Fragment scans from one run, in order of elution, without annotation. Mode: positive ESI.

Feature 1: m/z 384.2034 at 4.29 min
[384.2016,100.0] [360.1792,15.8] [331.2149,19.1] [307.2177,15.3] [305.1725,16.5] [295.1961,16.7] [290.0004,15.1] [277.0931,17.4] [274.1312,15.8] [261.0285,15.3] [256.0649,17.9] [254.1462,16.7] [245.0642,18.8] [235.1298,15.5] [233.0891,20.0] [228.1176,15.8] [227.0639,15.3] [213.0226,15.3] [206.1395,15.3] [205.1297,42.4] [196.1103,16.7] [183.1496,39.8] [182.1009,16.7] [178.1191,34.8] [174.0666,18.1] [173.1264,15.8] [160.9991,15.1] [157.1384,17.7] [156.1365,15.1] [145.0127,14.8] [137.0442,18.1] [130.0613,17.2] [129.1029,17.4] [125.0998,16.0] [125.0709,15.5] [124.9865,17.2]

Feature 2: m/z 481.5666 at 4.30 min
[446.2039,6.8] [441.2021,10.5] [400.1596,13.2] [382.1833,14.6] [382.1518,8.6] [370.1754,6.9] [369.1688,11.6] [364.1759,8.7] [355.1714,9.4] [351.1348,7.4] [285.1330,14.4] [282.1183,9.0] [263.1070,11.1] [257.1377,18.2] [242.1198,6.6] [236.1211,6.7] [235.1171,27.8] [229.1172,11.4] [217.1334,9.3] [217.1123,6.5] [212.1207,6.7] [207.1223,17.2] [197.1046,7.2] [195.0863,9.8] [183.1125,33.2] [167.0893,6.7] [166.0605,16.5] [162.0999,6.5] [138.0911,6.5] [138.0663,7.6] [136.0748,7.3] [129.1019,7.5] [120.0799,54.7] [118.0857,18.7] [111.0732,8.3] [110.0712,100.0]

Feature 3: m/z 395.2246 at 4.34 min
[391.1902,20.1] [380.1841,30.9] [366.1813,23.9] [329.1905,23.0] [311.1662,26.8] [309.1479,19.5] [295.1925,25.5] [263.1030,31.4] [262.1185,22.5] [247.9274,23.6] [235.1040,36.3] [234.1209,28.2] [227.1414,21.7] [226.1570,26.0] [212.1330,19.5] [210.1118,20.3] [200.0465,21.1] [190.1411,23.3] [184.1042,19.8] [177.1115,100.0] [176.1077,19.0] [174.8149,23.6] [167.0806,29.3] [166.0881,26.8] [166.0582,25.5] [154.0614,19.0] [152.9482,19.2] [147.1100,19.8] [146.0952,34.4] [144.0767,42.0] [133.0844,89.7] [129.1009,23.6] [120.0788,39.8] [110.0716,30.3] [102.0679,19.2]

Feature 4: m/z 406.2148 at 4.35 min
[406.2158,100.0] [404.2119,10.1] [403.7108,7.4] [403.2078,3.4] [381.6948,3.6] [341.2336,2.3] [303.1396,2.4] [261.1265,3.3] [251.0803,2.9] [234.0724,2.4] [233.1165,2.3] [233.0687,3.7] [226.1525,2.8] [221.1357,2.8] [219.1470,2.4] [218.1389,2.8] [189.0419,4.0] [178.1152,2.4] [177.1125,8.7] [172.1132,3.8] [168.9929,2.2] [144.0760,3.3] [143.1177,3.3] [133.0858,14.3] [125.0643,2.3] [120.0789,3.3]

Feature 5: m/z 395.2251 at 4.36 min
[393.2120,14.4] [391.1929,12.2] [375.1935,15.2] [333.1731,14.7] [331.1737,23.6] [313.1994,10.4] [311.1640,14.1] [307.1353,10.5] [305.1535,11.9] [303.1375,21.2] [290.9862,10.4] [287.1429,11.0] [277.9886,11.5] [265.1650,11.0] [261.1279,27.5] [235.1051,32.2] [221.1382,20.0] [217.1066,14.0] [212.1015,12.9] [210.1140,11.6] [199.0908,14.2] [177.1132,64.9] [166.0854,13.1] [158.9926,18.8] [155.0943,10.8] [154.1032,12.6] [153.0833,10.7] [144.0785,24.8] [143.0832,12.7] [133.0853,100.0] [131.0690,18.2] [120.0792,22.6] [102.0665,17.7]

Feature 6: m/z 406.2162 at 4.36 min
[406.2148,100.0] [404.2147,7.8] [403.7077,7.6] [403.2112,8.3] [382.1991,3.5] [381.6907,4.3] [321.1148,3.3] [317.2153,3.6] [307.0539,3.1] [304.1667,6.5] [302.7812,3.0] [290.9625,3.4] [261.1264,4.6] [259.1111,4.1] [252.9635,3.5] [243.1184,3.0] [234.0750,6.7] [233.0748,3.1] [219.1467,6.1] [217.1364,7.9] [217.1148,3.3] [185.1283,3.3] [177.1123,6.7] [172.1161,8.4] [166.0871,3.0] [147.1092,4.8] [145.0168,3.0] [144.0745,3.2] [143.1219,3.3] [139.0517,3.0] [133.0858,5.4] [131.0616,5.9] [129.1005,4.0] [120.0805,10.2]

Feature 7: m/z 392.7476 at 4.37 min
[355.9477,19.1] [347.1852,27.4] [331.1779,30.7] [329.1792,26.3] [327.1624,21.4] [311.1659,27.9] [309.1531,23.0] [287.1507,21.4] [255.9790,17.0] [243.9527,17.2] [232.1340,19.8] [229.9164,17.7] [226.0836,16.3] [224.1094,19.8] [221.1363,24.9] [207.1052,25.6] [195.0122,19.1] [177.1134,67.9] [168.0999,16.5] [166.0842,21.4] [163.0916,17.4] [159.1004,24.4] [144.0734,18.4] [141.1006,24.4] [133.0856,100.0] [129.0998,26.7] [124.0798,24.4] [120.0799,69.8] [113.0755,17.2] [102.0680,44.2]

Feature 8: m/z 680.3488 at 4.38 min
[657.3350,7.8] [622.0234,8.4] [584.2418,6.6] [581.2924,10.2] [580.7916,24.3] [580.2922,33.4] [560.2690,6.5] [556.2350,5.6] [534.2466,5.5] [485.1960,9.0] [475.2536,7.3] [437.2442,6.6] [375.2090,5.7] [374.2037,13.8] [366.2124,11.3] [350.1325,8.2] [298.1726,5.0] [293.1136,12.3] [292.1307,6.6] [265.1194,5.2] [254.1314,16.1] [253.1278,100.0] [235.1187,37.8] [221.0921,5.4] [212.1479,8.6] [211.1423,41.3] [201.1211,15.9] [184.1527,23.6] [183.1493,72.8] [174.1303,10.9] [173.1274,77.1] [156.0766,41.2] [136.0750,20.4] [129.1018,11.8] [128.1041,5.2] [110.0712,16.3]

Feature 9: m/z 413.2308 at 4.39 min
[400.2526,14.8] [366.1736,23.7] [364.2317,13.5] [340.2198,14.5] [332.2149,12.0] [331.2073,25.5] [330.1208,12.3] [311.1628,11.8] [283.1793,12.0] [266.1491,21.0] [252.1504,16.3] [251.1476,31.3] [246.1808,12.4] [244.1663,14.4] [233.1341,12.5] [226.1535,28.1] [223.1549,39.8] [215.1005,23.8] [214.1134,12.5] [213.0865,45.5] [201.1220,23.4] [192.0892,12.0] [191.0838,26.2] [190.1299,12.5] [187.1054,16.0] [185.0924,25.5] [183.1106,14.9] [178.1358,15.9] [168.1122,20.0] [155.0800,20.1] [143.0822,55.1] [141.1003,24.1] [138.0672,13.0] [138.0316,15.3] [129.1022,58.0] [110.0712,100.0]

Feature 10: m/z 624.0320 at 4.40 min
[622.0287,100.0] [540.0051,11.5] [477.9887,4.3]

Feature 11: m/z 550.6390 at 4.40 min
[494.2664,38.3] [411.1924,29.4] [400.2489,38.9] [395.1998,31.7] [366.1799,40.9] [348.1664,31.4] [343.2318,29.7] [331.1364,29.4] [283.1739,42.8] [280.1388,52.6] [251.1512,30.9] [245.0896,31.2] [229.1190,31.7] [227.1039,29.4] [226.1565,49.4] [226.1243,31.7] [217.0757,41.4] [215.1411,34.0] [215.1010,59.4] [213.0846,90.6] [212.0979,31.2] [201.1237,73.7] [189.0844,35.7] [187.1058,91.4] [183.1110,30.6] [173.1282,46.6] [169.0975,39.7] [159.1116,73.1] [155.0804,44.8] [143.0803,57.4] [129.1024,100.0] [127.0877,44.6] [120.0827,53.7] [115.0876,34.9] [110.0692,72.6] [102.0538,30.0]

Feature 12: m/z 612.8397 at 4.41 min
[539.3010,7.6] [538.2931,10.8] [439.2276,9.6] [422.1986,8.1] [412.2528,8.9] [390.1759,11.9] [369.2583,7.1] [314.1446,10.5] [299.1713,12.3] [298.2113,7.7] [297.1174,8.9] [283.1263,7.4] [277.1332,7.9] [276.1330,42.5] [275.1470,9.3] [271.1040,6.6] [260.1076,10.4] [259.1082,15.8] [248.1361,6.9] [243.1125,9.8] [242.0817,14.3] [240.1452,7.4] [239.1483,7.7] [227.1744,11.1] [226.0849,8.6] [225.0961,7.0] [215.1408,8.5] [201.1227,10.6] [199.1816,7.7] [186.0896,19.4] [185.1641,10.1] [166.1007,11.6] [165.1024,54.9] [121.0835,17.6] [120.0805,100.0] [110.0720,6.8]

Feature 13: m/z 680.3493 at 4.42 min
[657.3282,13.3] [622.0262,9.3] [600.3110,9.3] [581.3015,9.4] [580.7936,35.7] [580.2928,30.5] [560.2688,9.7] [513.1962,12.2] [437.2448,9.8] [375.2023,13.5] [374.2062,9.7] [366.2092,21.0] [350.1314,18.0] [332.1220,10.9] [293.1104,16.4] [272.1830,9.4] [254.1308,12.1] [253.1291,97.4] [245.1314,9.6] [237.1223,9.4] [235.1169,56.4] [221.0927,13.4] [216.1027,13.6] [212.1456,9.8] [211.1426,92.2] [201.1225,33.9] [187.0744,9.3] [184.1499,17.4] [183.1479,100.0] [174.1277,11.3] [173.1283,79.2] [156.0766,53.6] [141.1016,10.4] [136.0752,42.6] [129.1017,30.9] [110.0711,24.2]

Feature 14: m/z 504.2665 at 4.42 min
[493.2565,14.2] [462.2726,21.2] [445.2651,15.9] [427.1586,16.8] [420.2433,16.1] [417.2545,15.0] [403.2423,11.8] [395.2116,22.3] [385.2266,13.3] [349.1859,25.6] [331.1749,16.4] [288.0844,13.5] [287.1483,34.0] [274.1521,11.6] [263.1404,16.7] [253.1406,13.3] [246.1184,12.6] [245.1620,13.8] [235.1418,31.1] [233.1632,19.2] [226.1141,12.2] [201.1187,12.9] [187.1454,14.7] [186.1231,50.3] [183.1273,16.6] [171.1092,12.5] [169.0934,15.2] [156.0836,12.3] [154.1571,12.9] [151.0878,13.5] [141.1007,14.2] [136.0751,67.7] [132.0823,13.2] [129.1009,100.0] [120.0810,55.2] [112.0871,12.2]

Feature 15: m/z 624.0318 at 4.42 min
[622.0288,100.0] [540.0042,11.2] [477.9869,4.8]

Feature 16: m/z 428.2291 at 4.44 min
[428.2299,100.0] [425.7222,11.0] [425.2186,9.7] [419.2271,2.4] [403.7103,2.5] [391.1932,2.0] [375.1897,1.9] [284.1358,2.3] [277.1005,2.5] [261.1332,2.7] [251.0769,3.0] [240.1120,2.3] [233.0698,5.3] [221.1374,2.2] [218.1012,3.8] [205.0934,2.5] [199.0931,3.5] [196.0863,2.5] [187.1085,2.4] [177.1111,10.6] [166.0883,4.1] [155.0819,2.0] [146.0208,2.1] [144.0748,6.4] [133.0852,7.1] [129.0998,1.9] [120.0816,3.9]

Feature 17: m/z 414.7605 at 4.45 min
[398.1294,5.4] [346.7412,5.3] [340.2500,5.3] [331.1740,7.7] [309.1936,5.4] [303.1459,7.0] [295.1923,8.0] [287.1444,14.1] [266.0202,5.4] [243.1159,9.8] [221.1363,10.8] [178.1148,10.7] [177.1117,61.7] [166.0890,10.1] [156.1035,8.8] [155.0959,10.1] [144.0759,30.7] [143.0799,6.2] [134.0890,6.8] [133.0846,100.0] [132.0786,5.5] [131.0688,6.8] [127.0393,5.4] [124.0799,31.8] [110.0695,6.8] [102.0668,27.2] [89.0582,6.5]

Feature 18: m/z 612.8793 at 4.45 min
[612.8769,17.2] [585.3203,8.0] [569.3555,6.7] [509.3031,6.2] [471.3224,6.2] [404.7480,6.0] [371.2298,7.6] [328.1868,5.9] [310.1734,9.1] [300.1855,9.0] [286.1752,8.5] [282.1802,6.9] [242.1828,8.8] [240.1410,8.1] [223.1106,6.6] [216.1411,13.1] [215.1381,100.0] [215.1013,19.2] [201.1210,6.3] [199.1034,12.6] [197.0901,8.6] [188.1463,6.8] [186.0898,6.9] [185.0914,6.6] [173.1247,6.9] [169.1325,10.3] [158.0918,6.8] [152.1420,6.6] [141.0981,6.3] [136.0730,7.7] [129.1019,20.5] [121.0818,5.9] [120.0794,17.3] [112.0750,7.6] [110.0707,11.8] [101.0702,6.0]

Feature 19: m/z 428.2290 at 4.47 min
[428.2284,100.0] [426.2199,7.7] [425.2273,9.0] [366.2517,4.8] [357.2624,5.6] [341.1856,5.1] [340.1470,6.5] [337.1332,4.8] [328.1570,5.4] [321.1338,5.1] [309.1578,4.8] [275.1523,5.5] [261.1312,11.1] [254.1282,5.0] [250.1450,4.8] [247.1516,6.0] [245.1308,6.5] [240.1120,6.1] [233.0192,7.2] [196.1453,6.4] [191.1129,6.7] [190.2286,4.8] [185.1060,4.9] [177.1099,9.6] [167.0655,4.9] [162.9216,4.8] [159.0947,6.2] [156.1208,5.4] [152.0644,5.0] [141.1130,5.7] [138.0863,5.1] [133.0832,15.6] [120.0814,9.7] [111.0428,6.1]

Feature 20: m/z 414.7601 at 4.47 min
[363.1617,21.3] [362.1414,20.5] [358.1674,18.8] [280.1969,18.3] [274.1147,19.9] [254.1165,18.8] [241.1140,18.8] [233.1740,18.0] [233.0101,20.8] [229.1503,26.0] [222.7990,18.6] [221.1346,31.9] [199.0984,18.0] [186.1276,19.1] [181.1313,22.4] [177.1107,69.0] [175.0961,30.5] [171.1122,25.8] [171.0741,18.8] [170.0582,22.7] [167.1194,27.7] [166.0880,18.3] [159.0887,32.7] [151.1002,18.8] [144.0765,21.1] [142.0692,21.1] [136.0756,32.4] [133.0849,100.0] [132.0807,24.4] [130.0613,18.8] [129.1066,19.4] [124.0792,57.1] [123.0539,20.8] [119.0366,19.1] [110.0731,33.3] [102.0658,56.8]

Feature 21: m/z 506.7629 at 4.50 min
[492.2902,14.8] [483.2482,12.2] [459.4145,11.6] [434.2555,11.9] [427.2679,13.3] [413.1375,11.6] [393.2617,12.8] [376.2109,16.8] [375.1728,15.7] [325.1784,20.8] [308.1707,29.0] [290.1578,14.1] [284.1537,12.2] [280.1752,13.8] [262.1320,13.5] [241.1079,14.9] [228.1311,11.6] [226.1539,13.1] [224.0994,12.0] [223.1064,43.2] [217.1341,17.9] [217.0785,12.0] [213.0841,17.1] [212.1039,31.3] [201.1234,15.6] [197.1270,15.3] [187.1036,12.2] [183.1535,16.0] [171.1106,12.0] [166.0591,14.8] [131.0806,20.1] [129.1022,24.3] [121.0834,12.6] [120.0806,100.0] [110.0714,61.5] [103.0563,12.2]

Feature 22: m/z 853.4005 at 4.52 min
[853.4031,37.1] [845.4016,6.7] [795.8654,7.5] [795.3592,13.4] [721.8395,8.0] [721.3435,12.2] [648.8160,8.7] [648.3102,18.5] [647.8118,27.1] [646.2922,6.2] [599.7866,10.4] [599.2885,15.0] [598.2903,10.8] [589.2683,11.2] [541.2434,6.5] [497.2126,8.5] [446.2039,8.1] [412.1856,16.3] [344.1563,9.7] [266.1199,10.7] [265.1176,70.1] [246.1439,14.0] [238.1250,13.9] [237.1221,100.0] [235.1189,26.2] [229.1187,10.9] [228.1343,8.6] [207.1234,12.8] [200.1021,11.6] [183.1126,6.9] [177.1119,9.1] [166.0601,15.0] [136.0766,7.9] [133.0844,10.0] [120.0808,24.0] [110.0700,23.3]

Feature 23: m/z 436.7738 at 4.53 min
[435.2197,7.0] [391.1883,5.7] [349.1855,11.0] [335.1744,7.1] [303.1388,6.4] [290.0275,5.7] [287.1488,6.3] [283.1398,7.5] [243.1286,6.1] [237.1295,7.1] [221.1380,10.4] [207.1213,9.7] [199.0921,7.0] [187.1443,11.1] [177.1116,63.3] [174.0912,5.8] [168.1049,10.5] [166.0851,10.6] [166.0593,8.6] [155.0974,6.9] [146.0939,17.9] [144.0766,18.2] [137.0801,5.5] [136.0752,19.4] [134.0860,8.0] [133.0854,100.0] [131.0724,10.0] [130.0842,5.7] [129.1037,5.8] [124.0809,13.4] [121.0897,7.0] [120.0811,14.0] [111.0719,7.6] [110.0711,13.6] [102.0670,26.5]

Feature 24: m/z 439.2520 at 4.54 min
[435.2211,24.3] [422.2333,19.2] [397.2362,16.6] [391.1906,46.8] [311.1667,16.8] [244.1702,19.0] [237.1200,30.4] [235.1231,15.0] [223.0751,29.4] [223.0543,15.4] [221.1412,23.7] [216.1061,14.6] [207.1262,20.0] [200.0999,14.8] [192.1061,22.1] [187.1423,34.6] [177.1100,56.7] [166.0862,26.1] [166.0565,20.9] [163.0993,19.8] [153.0637,14.4] [144.0748,44.7] [136.0754,45.8] [133.0857,100.0] [122.0681,15.6] [120.0825,35.2] [117.0907,15.2] [110.0697,62.3] [107.0432,17.0] [103.0684,14.4] [102.0679,52.0]

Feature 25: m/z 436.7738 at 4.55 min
[433.1514,15.1] [409.6945,10.9] [408.7616,13.5] [375.1964,25.3] [335.1654,11.4] [329.1337,10.9] [304.1664,13.2] [286.1274,12.1] [285.2170,12.6] [265.2072,11.4] [251.0891,10.3] [243.1813,11.1] [237.1210,34.3] [236.0604,15.4] [233.1225,10.8] [232.0736,11.7] [222.1379,11.4] [221.1363,37.4] [201.0655,11.5] [199.1331,11.1] [199.0945,20.7] [187.1425,15.1] [180.1561,11.1] [177.1125,65.0] [175.0908,16.3] [159.0905,17.5] [155.1003,12.1] [147.0690,12.3] [144.0745,19.0] [136.0757,25.6] [133.0849,100.0] [129.1030,16.8] [113.0701,14.1] [110.0710,28.1] [102.0668,46.4] [69.0033,12.0]

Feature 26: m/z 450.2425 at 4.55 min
[450.2417,100.0] [448.2291,12.0] [447.7369,10.4] [447.2348,29.8] [373.2081,7.7] [365.1429,6.7] [348.1604,7.9] [313.2048,8.1] [266.1641,7.0] [265.2234,7.0] [265.1643,7.3] [262.1255,7.7] [261.0575,6.6] [260.0873,9.6] [251.1112,6.7] [233.0715,9.0] [213.0829,14.3] [211.1033,7.0] [209.1058,10.6] [201.1237,9.0] [177.1108,11.8] [167.0681,6.6] [166.0899,11.4] [159.0903,10.8] [153.1023,8.1] [144.0747,11.5] [141.1034,9.9] [136.0736,9.6] [133.0851,11.8] [130.0850,12.0] [129.1002,27.0] [121.0800,9.6] [120.0816,17.9] [114.1030,6.6] [110.0709,20.5] [103.0530,9.9]

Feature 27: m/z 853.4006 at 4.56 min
[853.4031,29.6] [795.3574,11.4] [794.8824,14.5] [695.3162,13.0] [648.8052,14.4] [648.3051,21.0] [647.8087,19.1] [639.3044,20.5] [610.2913,10.6] [600.2823,11.8] [599.7931,11.5] [599.3062,13.3] [589.7759,15.0] [589.2753,13.3] [412.1862,12.1] [382.1844,10.4] [353.1547,11.2] [326.1618,10.7] [314.1357,10.7] [283.1428,11.5] [266.1217,13.8] [265.1173,46.9] [246.1409,16.5] [237.1231,100.0] [236.1206,11.5] [235.1169,28.5] [228.1375,12.4] [207.1233,13.5] [193.0975,11.1] [177.1110,17.0] [169.1324,15.1] [136.0724,10.9] [133.0605,10.8] [129.1030,15.3] [120.0823,17.8] [110.0697,23.2]

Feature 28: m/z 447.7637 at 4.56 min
[435.9982,42.8] [425.2186,57.2] [402.1176,40.0] [366.1834,43.3] [323.2194,39.4] [315.1563,66.7] [299.1364,38.9] [277.1067,45.5] [260.0849,50.6] [249.1158,59.4] [245.1402,48.9] [226.1507,39.4] [223.1582,61.1] [209.1027,47.8] [180.0787,40.0] [178.8921,45.0] [166.0880,66.1] [165.1161,46.1] [157.0587,42.2] [146.0936,47.2] [144.0761,38.3] [137.9860,38.9] [136.0824,38.9] [133.0852,100.0] [129.1009,51.1] [120.0825,77.8] [110.0713,98.3] [103.0543,77.2] [100.9903,45.0] [84.0854,38.9]

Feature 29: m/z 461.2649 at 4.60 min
[446.2307,6.6] [435.2190,8.6] [393.2021,5.7] [391.1879,5.4] [349.1809,5.2] [347.1688,5.2] [331.1734,6.0] [226.1516,6.4] [221.1364,11.6] [213.0837,5.6] [207.1130,5.3] [199.0944,8.9] [197.1293,7.4] [178.1139,8.6] [177.1116,69.4] [166.0863,8.9] [156.0738,5.2] [155.1021,8.9] [144.0765,42.6] [136.0749,10.1] [134.0889,7.0] [133.0849,100.0] [129.1005,5.9] [124.0808,11.3] [122.0623,6.2] [120.0795,13.8] [113.0589,5.8] [111.0727,10.0] [110.0707,16.7] [102.0667,17.5] [89.0579,11.8]

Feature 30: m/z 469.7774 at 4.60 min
[447.7362,9.3] [447.2363,7.5] [435.2141,8.0] [347.1624,6.5] [331.1713,6.2] [321.1203,9.0] [277.0947,8.0] [251.0786,13.9] [249.1151,6.5] [243.1214,6.4] [240.1085,9.0] [233.0718,10.8] [221.1375,20.6] [218.1017,9.7] [199.0944,5.6] [196.0884,9.3] [189.0437,7.7] [188.1033,7.0] [178.1115,9.8] [177.1115,67.4] [175.0965,6.1] [166.0888,22.6] [145.0166,6.7] [144.0762,51.4] [134.0894,7.2] [133.0854,100.0] [124.0778,11.4] [102.0670,8.5]

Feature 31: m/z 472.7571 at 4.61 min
[472.7569,100.0] [471.2522,2.1] [471.2017,2.2] [470.7604,2.0] [470.2495,4.8] [469.7512,9.2] [391.1869,2.0] [375.1948,2.1] [331.1706,4.4] [321.7648,2.0] [287.1500,3.0] [261.1322,2.4] [251.0758,2.4] [244.1299,2.1] [233.0760,4.0] [222.1400,2.0] [221.1368,3.6] [199.0932,2.2] [178.1151,2.7] [177.1112,16.6] [166.0909,6.7] [144.0763,9.4] [133.0856,17.9] [131.0677,2.8] [120.0788,2.7] [113.0565,2.2] [89.0596,2.4]

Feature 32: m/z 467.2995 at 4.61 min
[453.1951,16.0] [447.2400,11.2] [419.2243,12.2] [375.1938,13.3] [321.1181,14.6] [287.1437,8.5] [284.1337,16.9] [277.0941,21.6] [265.1656,9.3] [262.1226,22.6] [259.1156,9.3] [251.0796,16.3] [233.0684,14.5] [221.1358,22.8] [218.1008,10.4] [217.0774,8.3] [207.0518,9.4] [189.0420,9.7] [188.0997,10.9] [183.0775,10.8] [177.1106,86.5] [166.0902,30.2] [163.0250,8.1] [155.0964,14.2] [152.0584,9.2] [146.0895,10.8] [144.0767,37.5] [133.0852,100.0] [129.1020,20.9] [124.0804,9.8] [111.0725,12.9] [102.0666,16.3]

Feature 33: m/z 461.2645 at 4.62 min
[436.2225,10.5] [435.2138,12.3] [424.2225,13.3] [375.1927,14.4] [355.2005,14.3] [349.1953,15.7] [321.2196,15.1] [296.1217,10.7] [288.1618,10.1] [256.1223,12.3] [247.1800,12.2] [232.1252,11.4] [230.1246,10.9] [221.1376,21.9] [201.1231,11.9] [192.0729,12.2] [181.0537,10.4] [178.1119,13.6] [177.1114,61.4] [166.0895,12.8] [144.0767,27.1] [141.1026,10.9] [136.0741,27.5] [134.0843,15.3] [133.0861,100.0] [130.0857,10.8] [129.1040,19.9] [120.0786,15.3] [102.0665,35.8]

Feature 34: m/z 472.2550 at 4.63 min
[472.2548,100.0] [470.7538,3.6] [470.2397,4.6] [469.7452,4.5] [469.2454,8.1] [447.2361,3.9] [435.2129,5.1] [311.0448,3.5] [303.1966,3.5] [289.1718,3.6] [287.2753,3.6] [262.1209,6.4] [245.1262,4.6] [235.1422,3.5] [229.1170,3.6] [227.1042,4.4] [221.1412,5.2] [218.0969,3.7] [201.0950,3.6] [197.1263,3.9] [189.0408,5.4] [178.1129,4.5] [177.1104,9.8] [166.0874,15.2] [159.0823,3.9] [144.0775,12.0] [143.0043,3.4] [133.0847,10.2] [133.0299,3.6] [129.1016,5.1] [112.0275,3.6] [110.0696,6.8]

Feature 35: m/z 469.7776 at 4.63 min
[463.2590,20.8] [447.2350,30.6] [391.1834,19.7] [381.6770,19.7] [375.1949,22.4] [277.0928,25.1] [268.0441,19.7] [240.1084,20.5] [233.0690,25.1] [230.1216,21.0] [229.1156,20.8] [226.1573,22.7] [221.1171,19.9] [201.1167,24.9] [188.1049,21.3] [187.0728,34.7] [177.1110,74.3] [175.0974,20.2] [166.0878,54.4] [163.0264,33.9] [158.1693,20.2] [145.0631,21.0] [144.0748,35.8] [138.0899,20.8] [134.0871,28.1] [133.0870,100.0] [131.0314,21.9] [122.0638,22.1] [120.0783,41.3] [110.0683,25.4]

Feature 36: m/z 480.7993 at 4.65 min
[479.2410,8.4] [410.2540,8.1] [341.2350,8.4] [331.1675,8.8] [296.0879,7.8] [282.1403,8.4] [229.0915,8.6] [221.1371,12.5] [200.0774,8.2] [197.0942,9.1] [188.1019,10.7] [188.0745,8.3] [178.1140,16.2] [177.1110,100.0] [175.0932,9.9] [169.0949,9.7] [166.0863,12.6] [165.0804,14.0] [160.0472,8.6] [155.0973,20.9] [147.1028,7.7] [147.0835,9.2] [146.0953,23.0] [144.0769,23.1] [134.0897,10.7] [133.0854,94.4] [129.1037,11.7] [124.0794,16.7] [120.0768,16.9] [110.0701,11.1] [102.0687,26.7] [101.0690,8.8]

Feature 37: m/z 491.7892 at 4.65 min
[469.7537,7.8] [463.2518,6.8] [437.2366,6.5] [419.2300,5.6] [394.2088,6.7] [328.6606,5.3] [305.1554,7.3] [284.1375,7.8] [277.0941,10.8] [265.1674,7.3] [262.1271,6.8] [221.1389,16.3] [218.0955,6.6] [199.1009,5.4] [196.0809,6.2] [188.0997,14.0] [178.1125,8.9] [177.1116,53.2] [175.0941,5.1] [166.0895,20.4] [155.0970,10.4] [144.0761,27.3] [134.0872,8.9] [133.0849,100.0] [124.0805,5.9] [111.0733,5.5] [110.0718,5.3]

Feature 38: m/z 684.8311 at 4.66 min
[645.2892,12.9] [644.7938,24.5] [554.2223,14.0] [504.2599,12.6] [487.2788,13.1] [417.6834,18.8] [399.1746,18.6] [356.1654,14.5] [341.1501,13.3] [341.1078,14.9] [300.1548,34.0] [285.1348,25.7] [257.1379,33.6] [244.1706,13.0] [237.1314,13.7] [235.1074,24.5] [234.1221,15.3] [231.0901,12.5] [227.1055,17.8] [226.1149,12.7] [217.0915,12.5] [216.1420,12.7] [201.1218,22.4] [187.1081,13.3] [186.1272,16.0] [185.1272,68.3] [173.1283,15.2] [166.0605,12.6] [158.0952,13.7] [157.1331,100.0] [155.0863,20.3] [136.0755,19.7] [129.1020,35.2] [120.0800,77.1] [110.0710,77.6] [103.0549,12.4]

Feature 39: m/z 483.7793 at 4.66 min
[481.2563,6.3] [479.2464,5.9] [471.2558,7.7] [463.2503,11.4] [419.2247,6.6] [395.2065,5.4] [375.1968,6.0] [349.1806,7.0] [347.1620,7.4] [287.1438,10.1] [265.1624,5.8] [221.1373,15.6] [188.1039,7.6] [178.1137,11.0] [177.1112,72.9] [166.0879,13.6] [155.0981,15.0] [146.0912,11.4] [144.0764,44.2] [134.0902,11.3] [133.0857,100.0] [131.0731,6.1] [124.0807,14.4] [111.0715,5.6] [102.0653,19.1] [89.0577,9.2]

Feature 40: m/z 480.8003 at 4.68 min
[479.2415,6.0] [463.2462,4.8] [419.2216,5.6] [349.1840,5.7] [347.1655,5.1] [309.1856,10.1] [287.1455,5.8] [283.1768,7.9] [282.1848,4.4] [265.1684,5.9] [257.1252,5.3] [243.1226,7.1] [221.1369,13.0] [188.1001,5.5] [178.1183,6.8] [177.1114,73.7] [168.1070,5.0] [166.0880,10.2] [155.0987,10.9] [146.0942,19.7] [145.0820,4.6] [144.0757,13.2] [134.0906,11.1] [133.0857,100.0] [131.0672,7.7] [124.0787,22.0] [117.0901,5.3] [113.0593,5.8] [111.0723,7.2] [102.0667,30.3] [89.0564,4.5]

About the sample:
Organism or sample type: Homo sapiens
Acquired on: maXis
Run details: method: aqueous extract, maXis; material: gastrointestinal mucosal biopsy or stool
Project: Human dataset
